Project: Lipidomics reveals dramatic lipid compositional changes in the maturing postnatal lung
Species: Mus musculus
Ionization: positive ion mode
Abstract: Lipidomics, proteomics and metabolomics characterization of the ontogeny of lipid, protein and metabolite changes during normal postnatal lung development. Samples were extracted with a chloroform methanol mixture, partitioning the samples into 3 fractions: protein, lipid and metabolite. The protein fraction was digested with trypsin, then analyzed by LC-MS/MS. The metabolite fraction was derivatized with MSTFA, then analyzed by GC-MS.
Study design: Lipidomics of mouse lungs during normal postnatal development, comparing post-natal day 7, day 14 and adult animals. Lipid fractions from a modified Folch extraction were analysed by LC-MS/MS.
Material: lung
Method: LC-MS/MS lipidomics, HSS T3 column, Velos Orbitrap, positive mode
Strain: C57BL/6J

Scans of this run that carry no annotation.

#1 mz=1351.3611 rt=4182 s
ion 281.0581: 21 / ion 282.0553: 9 / ion 295.0867: 3 / ion 324.9438: 16 / ion 325.9916: 4
ion 327.0154: 13 / ion 340.9973: 44 / ion 342.0287: 16 / ion 343.0705: 13 / ion 355.0775: 84
ion 356.0881: 36 / ion 357.1098: 22 / ion 369.1053: 5 / ion 415.1037: 8 / ion 416.0668: 4
ion 429.0533: 100 / ion 430.0908: 50 / ion 431.0968: 34 / ion 503.1038: 39 / ion 504.1030: 23
ion 505.0859: 16 / ion 578.2515: 4 / ion 579.2316: 4 / ion 1317.9386: 5 / ion 1319.2029: 18

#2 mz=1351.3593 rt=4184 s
ion 280.9556: 16 / ion 281.9700: 8 / ion 295.0010: 4 / ion 324.9367: 12 / ion 326.0569: 6
ion 326.9205: 7 / ion 327.9135: 4 / ion 341.0166: 45 / ion 341.9541: 13 / ion 355.0072: 100
ion 356.0326: 32 / ion 369.9814: 3 / ion 429.0071: 81 / ion 430.0940: 44 / ion 430.8716: 6
ion 502.0620: 5 / ion 503.1625: 51 / ion 504.1633: 25 / ion 577.0514: 7 / ion 578.0153: 4
ion 1094.0771: 3 / ion 1317.6469: 9 / ion 1318.3336: 13

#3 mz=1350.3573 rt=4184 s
ion 280.9930: 21 / ion 295.1473: 4 / ion 324.8958: 13 / ion 326.9389: 10 / ion 340.9727: 45
ion 355.0526: 94 / ion 369.0672: 5 / ion 400.9835: 4 / ion 414.9980: 4 / ion 429.0724: 100
ion 503.0925: 56 / ion 577.1061: 8 / ion 651.3032: 3 / ion 1095.1688: 4 / ion 1316.9639: 8

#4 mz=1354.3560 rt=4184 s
ion 281.0509: 29 / ion 282.1322: 19 / ion 283.0639: 13 / ion 325.0818: 19 / ion 326.1383: 10
ion 327.0185: 10 / ion 329.0858: 10 / ion 341.0915: 65 / ion 342.1187: 28 / ion 343.0644: 30
ion 355.1936: 78 / ion 356.1984: 49 / ion 357.0915: 94 / ion 358.1000: 14 / ion 359.1385: 12
ion 370.0984: 7 / ion 416.1252: 20 / ion 416.9361: 10 / ion 429.1732: 89 / ion 430.0522: 61
ion 431.1249: 100 / ion 432.0309: 59 / ion 433.1996: 6 / ion 503.2420: 27 / ion 504.1279: 39
ion 505.3615: 45 / ion 506.2224: 15 / ion 507.2008: 18 / ion 579.3472: 8 / ion 653.3251: 12
ion 802.2864: 6 / ion 967.3112: 6 / ion 1025.3094: 5 / ion 1320.8169: 29 / ion 1321.6198: 9
ion 1336.9138: 9

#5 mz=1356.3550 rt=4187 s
ion 281.0204: 22 / ion 281.9116: 8 / ion 283.1012: 17 / ion 325.0018: 6 / ion 326.1107: 12
ion 326.9607: 17 / ion 327.9594: 9 / ion 329.0801: 22 / ion 341.0291: 17 / ion 342.0431: 19
ion 342.9489: 16 / ion 343.9859: 9 / ion 345.0230: 11 / ion 355.0347: 51 / ion 356.1333: 29
ion 357.0937: 64 / ion 358.0418: 26 / ion 359.0969: 13 / ion 360.1327: 10 / ion 369.1873: 9
ion 371.0234: 7 / ion 429.1572: 53 / ion 430.1024: 58 / ion 431.0042: 100 / ion 432.0407: 46
ion 433.1478: 10 / ion 503.1348: 21 / ion 504.1989: 13 / ion 505.1827: 32 / ion 506.1752: 26
ion 507.1454: 12 / ion 508.1882: 15 / ion 578.9744: 10 / ion 1097.6780: 7 / ion 1100.0297: 7
ion 1323.1089: 28

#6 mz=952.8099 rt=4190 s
ion 602.5514: 9 / ion 603.5493: 9 / ion 604.5916: 7 / ion 605.5641: 14 / ion 606.5620: 16
ion 607.5585: 8 / ion 625.6332: 3 / ion 626.5425: 4 / ion 627.5611: 5 / ion 628.6107: 6
ion 629.7188: 7 / ion 651.5609: 6 / ion 652.5964: 10 / ion 653.5873: 13 / ion 654.5764: 8
ion 655.5828: 11 / ion 917.8704: 7 / ion 935.2173: 9 / ion 935.8439: 100

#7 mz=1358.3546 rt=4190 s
ion 281.1157: 25 / ion 282.0522: 21 / ion 283.0622: 29 / ion 325.0719: 12 / ion 325.8789: 20
ion 327.0295: 25 / ion 328.9552: 12 / ion 341.0521: 31 / ion 341.9572: 27 / ion 342.9620: 48
ion 343.9547: 36 / ion 345.0686: 35 / ion 355.0116: 45 / ion 356.0459: 45 / ion 357.1388: 99
ion 358.0260: 61 / ion 359.0439: 50 / ion 360.0446: 23 / ion 417.0868: 12 / ion 429.0988: 33
ion 430.1533: 60 / ion 431.1299: 99 / ion 432.0682: 94 / ion 433.0396: 100 / ion 434.1102: 32
ion 435.1181: 15 / ion 504.3707: 27 / ion 505.2003: 34 / ion 506.1449: 43 / ion 507.1018: 47
ion 508.0653: 19 / ion 509.1703: 13 / ion 1101.2283: 14 / ion 1103.2184: 19 / ion 1325.0627: 46
ion 1358.3424: 56

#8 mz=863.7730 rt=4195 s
ion 269.2179: 4 / ion 287.2728: 8 / ion 313.2469: 36 / ion 314.0374: 4 / ion 339.2661: 10
ion 507.5402: 13 / ion 515.5852: 6 / ion 523.6086: 5 / ion 525.4402: 7 / ion 533.4757: 31
ion 547.5272: 4 / ion 549.5914: 6 / ion 550.7291: 6 / ion 551.5273: 48 / ion 561.5249: 5
ion 563.5575: 5 / ion 564.5275: 4 / ion 565.5503: 8 / ion 566.6432: 15 / ion 569.5199: 18
ion 575.6235: 6 / ion 576.6591: 4 / ion 577.5853: 6 / ion 578.4878: 6 / ion 579.6298: 5
ion 581.6077: 4 / ion 589.6317: 12 / ion 590.5714: 13 / ion 603.7059: 5 / ion 604.6526: 5
ion 607.5344: 19 / ion 625.5840: 5 / ion 828.6997: 10 / ion 845.7435: 26 / ion 846.8549: 20
ion 863.7643: 100

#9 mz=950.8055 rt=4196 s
ion 601.5711: 15 / ion 603.5909: 20 / ion 604.6427: 8 / ion 605.6130: 7 / ion 627.5524: 5
ion 628.5833: 4 / ion 629.5809: 5 / ion 651.5972: 46 / ion 653.5791: 16 / ion 677.5952: 6
ion 915.7948: 6 / ion 933.8055: 100 / ion 934.5458: 3

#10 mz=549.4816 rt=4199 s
ion 121.0375: 5 / ion 123.0644: 7 / ion 125.0621: 2 / ion 135.0221: 8 / ion 137.0205: 7
ion 149.0535: 6 / ion 151.0604: 3 / ion 163.1665: 3 / ion 165.1509: 2 / ion 177.1659: 2
ion 193.2155: 2 / ion 211.1310: 23 / ion 219.1505: 6 / ion 221.2063: 2 / ion 237.1375: 21
ion 239.1665: 17 / ion 247.1695: 12 / ion 265.2102: 46 / ion 285.2075: 12 / ion 293.1734: 5
ion 313.2229: 15 / ion 321.2945: 7 / ion 475.5176: 8 / ion 531.2937: 2 / ion 549.4892: 100

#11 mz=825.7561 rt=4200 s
ion 522.5728: 3 / ion 523.5046: 18 / ion 524.5114: 50 / ion 525.4938: 71 / ion 526.4841: 55
ion 549.6021: 10 / ion 550.5917: 49 / ion 551.5356: 100 / ion 552.5255: 100 / ion 553.5511: 30
ion 554.5194: 29 / ion 577.6476: 5 / ion 578.5535: 28 / ion 579.5885: 61 / ion 580.5615: 49
ion 607.6359: 3 / ion 608.6683: 5 / ion 807.9351: 6 / ion 808.7793: 21

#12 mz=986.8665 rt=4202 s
ion 355.3977: 21 / ion 361.1686: 7 / ion 491.3829: 7 / ion 577.5794: 24 / ion 594.4963: 6
ion 627.5822: 11 / ion 641.5648: 100 / ion 642.9585: 14 / ion 643.7463: 10 / ion 652.5665: 6
ion 657.5652: 6 / ion 660.7360: 10 / ion 665.5617: 71 / ion 666.4966: 7 / ion 671.5686: 29
ion 683.7424: 9 / ion 685.5238: 10 / ion 687.5792: 6 / ion 689.5496: 7 / ion 690.7443: 8
ion 701.4380: 6 / ion 814.4858: 6 / ion 827.8202: 6 / ion 868.6685: 7 / ion 879.8478: 8
ion 899.5961: 7 / ion 910.8651: 12 / ion 911.7020: 9 / ion 912.5677: 6 / ion 926.8292: 17
ion 928.7513: 23 / ion 942.8384: 6 / ion 951.5134: 9 / ion 954.7866: 7 / ion 968.8761: 62
ion 969.8640: 88

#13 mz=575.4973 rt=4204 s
ion 121.0432: 5 / ion 123.0589: 6 / ion 133.0388: 5 / ion 135.0507: 9 / ion 137.0517: 5
ion 147.0513: 4 / ion 149.0517: 10 / ion 151.0997: 4 / ion 161.1705: 7 / ion 163.1668: 11
ion 165.1109: 3 / ion 175.0928: 8 / ion 177.1204: 5 / ion 189.1235: 4 / ion 203.1692: 4
ion 221.1662: 6 / ion 235.1052: 4 / ion 237.1696: 11 / ion 239.1631: 29 / ion 245.1592: 28
ion 249.0989: 4 / ion 263.1832: 52 / ion 265.1562: 9 / ion 301.1924: 9 / ion 313.2440: 41
ion 319.2107: 100 / ion 335.2356: 5 / ion 339.2717: 7 / ion 483.4166: 5 / ion 501.5155: 17
ion 519.5502: 5 / ion 557.4852: 3 / ion 575.4940: 94

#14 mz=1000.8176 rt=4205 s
ion 311.2639: 3 / ion 313.1757: 5 / ion 341.3180: 4 / ion 575.5471: 3 / ion 623.5996: 6
ion 625.4355: 5 / ion 627.6008: 7 / ion 649.5895: 3 / ion 651.5449: 7 / ion 653.5342: 30
ion 655.5747: 100 / ion 656.2770: 3 / ion 657.6277: 8 / ion 673.5931: 4 / ion 677.5709: 3
ion 679.5665: 16 / ion 681.5679: 3 / ion 699.5100: 12 / ion 701.6010: 6 / ion 727.6290: 13
ion 965.9092: 4 / ion 983.7657: 82

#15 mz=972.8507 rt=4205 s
ion 229.1712: 4 / ion 311.3558: 9 / ion 313.3369: 5 / ion 341.3345: 14 / ion 529.7209: 4
ion 577.4816: 7 / ion 595.6277: 6 / ion 597.7485: 5 / ion 599.5934: 9 / ion 601.4120: 4
ion 603.5870: 7 / ion 623.6885: 9 / ion 625.4587: 16 / ion 626.6094: 5 / ion 627.6309: 98
ion 629.5482: 5 / ion 649.5186: 14 / ion 650.5240: 4 / ion 651.5872: 47 / ion 653.6332: 7
ion 657.3691: 9 / ion 671.5928: 6 / ion 675.6109: 5 / ion 699.7159: 14 / ion 789.6875: 7
ion 846.8043: 5 / ion 858.7660: 6 / ion 897.6924: 4 / ion 912.5936: 12 / ion 913.7566: 8
ion 914.9242: 5 / ion 919.7578: 9 / ion 937.8184: 33 / ion 954.8557: 48 / ion 955.7977: 100
ion 972.8502: 53

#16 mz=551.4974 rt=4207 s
ion 123.0395: 6 / ion 125.0955: 2 / ion 137.1154: 6 / ion 151.0765: 4 / ion 165.1023: 3
ion 221.1273: 8 / ion 239.1436: 63 / ion 551.4895: 100

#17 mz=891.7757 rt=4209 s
ion 491.3986: 3 / ion 574.5492: 5 / ion 575.6304: 18 / ion 576.5131: 26 / ion 577.5615: 20
ion 578.5575: 48 / ion 591.5931: 23 / ion 592.4937: 56 / ion 593.5488: 22 / ion 594.5579: 38
ion 600.5289: 8 / ion 602.4958: 3 / ion 603.5754: 3 / ion 604.6517: 5 / ion 617.5259: 41
ion 618.5314: 93 / ion 620.4734: 6 / ion 856.8109: 73 / ion 873.8385: 15 / ion 874.7451: 100

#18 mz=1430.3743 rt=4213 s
ion 327.8038: 5 / ion 329.0805: 27 / ion 330.0991: 24 / ion 355.1071: 18 / ion 356.1879: 100
ion 357.2724: 17 / ion 358.1867: 31 / ion 415.1456: 16 / ion 417.0757: 16 / ion 430.1305: 30
ion 431.0917: 35 / ion 432.3288: 21 / ion 506.1555: 13 / ion 508.0297: 38 / ion 768.7368: 18
ion 1100.4170: 16

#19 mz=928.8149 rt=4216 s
ion 600.5668: 4 / ion 601.5531: 6 / ion 602.5504: 12 / ion 603.5638: 14 / ion 604.5812: 5
ion 605.5688: 4 / ion 627.5725: 5 / ion 628.5623: 20 / ion 629.5651: 27 / ion 630.5798: 14
ion 631.5643: 16 / ion 893.8258: 7 / ion 910.8950: 8 / ion 911.7843: 100

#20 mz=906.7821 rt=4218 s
ion 311.1699: 5 / ion 561.5034: 100 / ion 562.1041: 3 / ion 585.5163: 4 / ion 591.5554: 4
ion 593.5841: 4 / ion 599.4945: 3 / ion 609.5001: 16 / ion 621.4861: 3 / ion 623.4885: 18
ion 624.5193: 11 / ion 625.5669: 12 / ion 626.5914: 5 / ion 633.6328: 5 / ion 647.5023: 7
ion 649.5111: 22 / ion 650.5327: 5 / ion 871.7169: 7 / ion 889.0565: 6 / ion 889.7848: 73

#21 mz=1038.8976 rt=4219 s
ion 381.2448: 27 / ion 465.5678: 26 / ion 517.3977: 19 / ion 525.3876: 39 / ion 529.3234: 20
ion 575.6795: 18 / ion 588.7887: 19 / ion 593.4753: 22 / ion 615.5832: 17 / ion 616.4952: 18
ion 633.7048: 39 / ion 639.5221: 19 / ion 646.7158: 18 / ion 665.8220: 35 / ion 667.5951: 18
ion 693.6567: 48 / ion 699.7014: 26 / ion 737.3645: 18 / ion 758.6913: 27 / ion 773.8003: 24
ion 809.6809: 26 / ion 822.5305: 32 / ion 892.6267: 20 / ion 895.6569: 50 / ion 921.0764: 24
ion 927.5303: 24 / ion 961.0475: 31 / ion 961.7732: 20 / ion 969.5082: 26 / ion 977.1924: 34
ion 978.7262: 22 / ion 979.9495: 22 / ion 980.9103: 78 / ion 1020.0093: 23 / ion 1020.9222: 100
ion 1021.9545: 38

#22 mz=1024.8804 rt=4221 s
ion 367.2004: 10 / ion 519.4954: 9 / ion 549.5498: 12 / ion 577.6082: 21 / ion 588.9888: 12
ion 593.6583: 12 / ion 603.6324: 18 / ion 619.6207: 19 / ion 633.7146: 10 / ion 645.6150: 26
ion 669.9687: 9 / ion 679.5956: 69 / ion 683.5477: 10 / ion 697.5391: 9 / ion 699.6846: 9
ion 729.5267: 12 / ion 789.9364: 8 / ion 801.7344: 8 / ion 815.6948: 8 / ion 823.5492: 10
ion 864.7891: 10 / ion 903.9519: 10 / ion 913.7642: 10 / ion 926.0250: 21 / ion 947.6444: 16
ion 948.8469: 12 / ion 963.3462: 20 / ion 964.8239: 26 / ion 965.8713: 11 / ion 980.6626: 9
ion 988.7339: 10 / ion 989.5795: 11 / ion 990.6924: 12 / ion 1006.7992: 100 / ion 1007.6438: 71
ion 1008.4833: 15

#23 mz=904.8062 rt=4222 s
ion 577.5319: 4 / ion 578.6285: 8 / ion 579.5406: 13 / ion 580.5616: 11 / ion 581.6342: 6
ion 599.4847: 3 / ion 601.5546: 5 / ion 602.5432: 16 / ion 603.5475: 23 / ion 604.5803: 27
ion 605.5581: 29 / ion 606.5835: 14 / ion 607.5761: 10 / ion 623.4982: 7 / ion 625.6123: 4
ion 628.6110: 3 / ion 629.5566: 10 / ion 630.5648: 15 / ion 631.5736: 13 / ion 649.6249: 5
ion 869.7811: 14 / ion 886.9851: 8 / ion 887.8123: 100

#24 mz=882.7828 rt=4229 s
ion 535.5129: 39 / ion 561.5339: 15 / ion 583.5038: 9 / ion 585.5106: 3 / ion 609.5654: 4
ion 611.6108: 8 / ion 623.5197: 4 / ion 625.5374: 5 / ion 865.7867: 100 / ion 866.7936: 3

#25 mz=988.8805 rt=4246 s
ion 297.1319: 22 / ion 313.1167: 21 / ion 491.4698: 29 / ion 495.5500: 22 / ion 529.7807: 21
ion 579.5298: 21 / ion 593.4781: 37 / ion 600.4966: 25 / ion 603.7262: 27 / ion 620.6026: 35
ion 621.5833: 57 / ion 631.4052: 21 / ion 643.4661: 52 / ion 644.7241: 31 / ion 651.6783: 33
ion 675.7941: 22 / ion 683.3623: 38 / ion 691.4825: 25 / ion 706.6818: 67 / ion 732.6166: 20
ion 763.5027: 22 / ion 765.8726: 28 / ion 816.9705: 22 / ion 848.6881: 20 / ion 862.8341: 23
ion 879.5588: 36 / ion 882.7937: 28 / ion 913.7449: 20 / ion 918.7697: 20 / ion 919.7373: 28
ion 928.0436: 20 / ion 928.8120: 66 / ion 931.9303: 26 / ion 946.8629: 35 / ion 970.8124: 100
ion 971.8240: 96

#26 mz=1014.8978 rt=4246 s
ion 503.4145: 16 / ion 509.4676: 17 / ion 513.3502: 16 / ion 545.3683: 11 / ion 553.5403: 16
ion 577.3824: 19 / ion 591.7811: 11 / ion 602.6207: 11 / ion 605.5475: 24 / ion 619.8882: 16
ion 649.4946: 25 / ion 651.4957: 13 / ion 657.5533: 41 / ion 659.5679: 10 / ion 667.7737: 15
ion 695.6439: 17 / ion 699.5991: 11 / ion 712.8521: 12 / ion 735.7605: 11 / ion 748.5975: 18
ion 780.7115: 11 / ion 845.6815: 10 / ion 850.7620: 14 / ion 854.7946: 37 / ion 873.8344: 20
ion 887.4351: 13 / ion 921.7247: 19 / ion 924.0924: 18 / ion 936.0734: 24 / ion 936.8702: 33
ion 938.8260: 18 / ion 940.1436: 11 / ion 954.7567: 28 / ion 956.4523: 24 / ion 957.0691: 21
ion 996.9324: 100

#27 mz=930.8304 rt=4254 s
ion 601.5646: 5 / ion 602.5459: 15 / ion 603.5436: 23 / ion 604.5577: 19 / ion 605.5608: 19
ion 608.6666: 3 / ion 629.6051: 17 / ion 630.5854: 53 / ion 631.5757: 61 / ion 632.6038: 14
ion 633.5594: 15 / ion 656.6395: 5 / ion 657.5958: 7 / ion 895.8730: 11 / ion 912.7998: 7
ion 913.8595: 100

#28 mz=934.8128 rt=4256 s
ion 311.2446: 3 / ion 585.6495: 6 / ion 587.5784: 5 / ion 589.5639: 84 / ion 593.5781: 3
ion 601.5970: 6 / ion 603.5814: 5 / ion 605.5204: 5 / ion 613.6030: 18 / ion 615.5966: 7
ion 617.5580: 10 / ion 619.5553: 46 / ion 621.5936: 9 / ion 633.5535: 21 / ion 635.5574: 32
ion 649.6400: 5 / ion 651.5512: 13 / ion 653.5990: 3 / ion 661.5776: 8 / ion 675.5605: 3
ion 677.6041: 4 / ion 881.8435: 6 / ion 899.8024: 19 / ion 916.8422: 8 / ion 917.8257: 100
ion 934.8245: 11

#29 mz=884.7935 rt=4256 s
ion 535.5792: 9 / ion 537.4385: 12 / ion 538.5068: 35 / ion 539.5271: 27 / ion 561.5155: 9
ion 585.5056: 5 / ion 587.5321: 6 / ion 600.5371: 5 / ion 601.5847: 4 / ion 610.5026: 5
ion 611.5701: 7 / ion 625.5248: 8 / ion 626.5702: 11 / ion 627.5441: 20 / ion 866.6902: 6
ion 867.7871: 100 / ion 868.5000: 4

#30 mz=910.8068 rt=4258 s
ion 311.2745: 3 / ion 313.2913: 5 / ion 561.7114: 5 / ion 563.5717: 27 / ion 564.6124: 81
ion 565.5660: 68 / ion 577.5110: 6 / ion 579.5906: 5 / ion 580.6657: 5 / ion 587.6121: 4
ion 594.5712: 6 / ion 595.5563: 7 / ion 605.7026: 4 / ion 606.5994: 7 / ion 610.5640: 6
ion 611.6538: 11 / ion 613.7189: 3 / ion 619.6875: 3 / ion 625.6204: 9 / ion 626.5806: 18
ion 627.5281: 13 / ion 628.6016: 8 / ion 629.6221: 5 / ion 636.6005: 8 / ion 637.6232: 7
ion 651.7084: 7 / ion 652.6178: 10 / ion 653.5638: 23 / ion 654.7152: 7 / ion 655.6035: 4
ion 875.8048: 4 / ion 891.9890: 3 / ion 892.9261: 20 / ion 893.8284: 100

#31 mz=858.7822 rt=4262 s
ion 441.3850: 7 / ion 442.3902: 6 / ion 444.3926: 3 / ion 509.4818: 33 / ion 535.5432: 4
ion 537.4657: 7 / ion 559.4784: 3 / ion 561.4961: 3 / ion 563.5172: 7 / ion 585.4675: 17
ion 591.3383: 6 / ion 592.4818: 9 / ion 599.5946: 8 / ion 600.5319: 10 / ion 601.5660: 22
ion 602.5435: 8 / ion 613.6433: 6 / ion 627.7593: 3 / ion 629.6281: 3 / ion 717.7584: 3
ion 840.7513: 7 / ion 841.7554: 100

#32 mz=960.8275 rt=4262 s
ion 585.5566: 4 / ion 587.5072: 3 / ion 611.4990: 13 / ion 613.5846: 13 / ion 615.6383: 17
ion 619.5876: 5 / ion 624.6143: 3 / ion 637.6012: 5 / ion 639.5255: 14 / ion 641.6312: 4
ion 645.5621: 8 / ion 647.5771: 3 / ion 652.4656: 5 / ion 659.6196: 8 / ion 661.5748: 8
ion 677.6545: 7 / ion 678.5903: 7 / ion 680.6068: 9 / ion 701.6171: 3 / ion 703.6559: 4
ion 704.6100: 4 / ion 907.8081: 4 / ion 925.8065: 13 / ion 942.8815: 9 / ion 943.7950: 100
ion 960.8407: 56

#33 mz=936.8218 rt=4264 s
ion 95.0848: 76 / ion 107.0848: 47 / ion 123.1167: 44 / ion 123.1615: 37 / ion 130.9737: 39
ion 212.8210: 37 / ion 215.8882: 41 / ion 313.2489: 100 / ion 314.2509: 80 / ion 324.4005: 44
ion 341.3065: 55 / ion 406.4833: 51 / ion 490.9306: 42 / ion 540.5847: 48 / ion 603.5256: 54

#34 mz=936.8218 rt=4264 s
ion 313.2817: 4 / ion 369.2892: 4 / ion 587.5346: 13 / ion 589.6091: 13 / ion 590.5883: 30
ion 591.5950: 31 / ion 603.6547: 3 / ion 605.6364: 4 / ion 606.6285: 4 / ion 613.6436: 4
ion 615.5950: 4 / ion 635.5984: 4 / ion 636.6421: 3 / ion 637.6594: 8 / ion 639.6523: 6
ion 651.5220: 12 / ion 652.5419: 9 / ion 653.5265: 10 / ion 654.5275: 3 / ion 678.6462: 6
ion 679.6726: 11 / ion 901.7772: 6 / ion 918.9626: 13 / ion 919.8043: 100

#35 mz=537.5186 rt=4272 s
ion 113.1004: 6 / ion 123.1138: 8 / ion 127.1345: 32 / ion 137.1360: 7 / ion 141.1423: 24
ion 150.9975: 10 / ion 155.1158: 23 / ion 169.0943: 29 / ion 183.2015: 15 / ion 193.1721: 5
ion 207.1115: 5 / ion 225.2338: 64 / ion 239.2595: 25 / ion 257.2387: 7 / ion 263.3044: 30
ion 281.2179: 100 / ion 282.2181: 9 / ion 286.2273: 4 / ion 291.2452: 4 / ion 297.2560: 47
ion 469.3282: 4 / ion 504.0159: 17 / ion 505.0623: 7 / ion 519.2365: 18 / ion 520.1488: 63
ion 521.2503: 18

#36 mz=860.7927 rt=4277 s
ion 535.7131: 3 / ion 537.4923: 7 / ion 538.6442: 17 / ion 539.5671: 13 / ion 561.6063: 23
ion 563.5583: 28 / ion 575.4988: 9 / ion 587.5648: 52 / ion 589.6178: 4 / ion 601.5544: 5
ion 603.5942: 7 / ion 604.5914: 5 / ion 842.8300: 6 / ion 843.8104: 100

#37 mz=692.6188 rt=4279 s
ion 184.0504: 10 / ion 262.3146: 3 / ion 285.2823: 3 / ion 369.4573: 58 / ion 370.3623: 100
ion 371.3076: 67 / ion 372.0129: 5 / ion 551.4678: 4 / ion 674.6093: 20 / ion 675.6500: 36

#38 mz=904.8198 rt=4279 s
ion 577.5893: 37 / ion 579.5995: 5 / ion 580.5817: 8 / ion 581.5850: 7 / ion 602.6285: 5
ion 603.6155: 47 / ion 604.6372: 8 / ion 605.5765: 100 / ion 606.4867: 4 / ion 607.5497: 4
ion 630.6108: 4 / ion 631.5798: 40 / ion 887.8270: 23

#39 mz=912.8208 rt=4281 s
ion 287.2293: 3 / ion 315.2485: 10 / ion 316.2503: 6 / ion 371.3415: 4 / ion 372.3652: 4
ion 538.5808: 8 / ion 539.5895: 6 / ion 563.5908: 5 / ion 564.5500: 14 / ion 565.5815: 14
ion 579.5681: 8 / ion 580.5551: 11 / ion 590.6182: 8 / ion 591.6310: 9 / ion 612.6522: 6
ion 613.5690: 6 / ion 627.5786: 11 / ion 628.5826: 17 / ion 638.6465: 4 / ion 639.5674: 5
ion 652.6997: 3 / ion 653.5927: 4 / ion 655.6088: 8 / ion 656.5790: 11 / ion 894.8541: 15
ion 895.8274: 100

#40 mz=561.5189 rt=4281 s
ion 121.0514: 9 / ion 123.1552: 14 / ion 127.1671: 11 / ion 135.0604: 25 / ion 141.1087: 22
ion 149.0601: 32 / ion 151.0729: 9 / ion 155.1663: 22 / ion 161.1458: 26 / ion 163.1253: 17
ion 165.1971: 18 / ion 169.1845: 16 / ion 175.1300: 9 / ion 177.1914: 13 / ion 179.2092: 16
ion 189.1512: 7 / ion 191.1872: 25 / ion 193.1288: 13 / ion 205.1222: 8 / ion 219.2293: 19
ion 225.2214: 35 / ion 237.2657: 8 / ion 245.2354: 17 / ion 245.9016: 9 / ion 247.2212: 11
ion 249.1931: 8 / ion 263.2852: 70 / ion 281.1582: 100 / ion 287.2159: 8 / ion 301.2756: 15
ion 305.3020: 89 / ion 307.3028: 54 / ion 319.3145: 50 / ion 321.3011: 30 / ion 543.5436: 16
ion 544.3849: 15
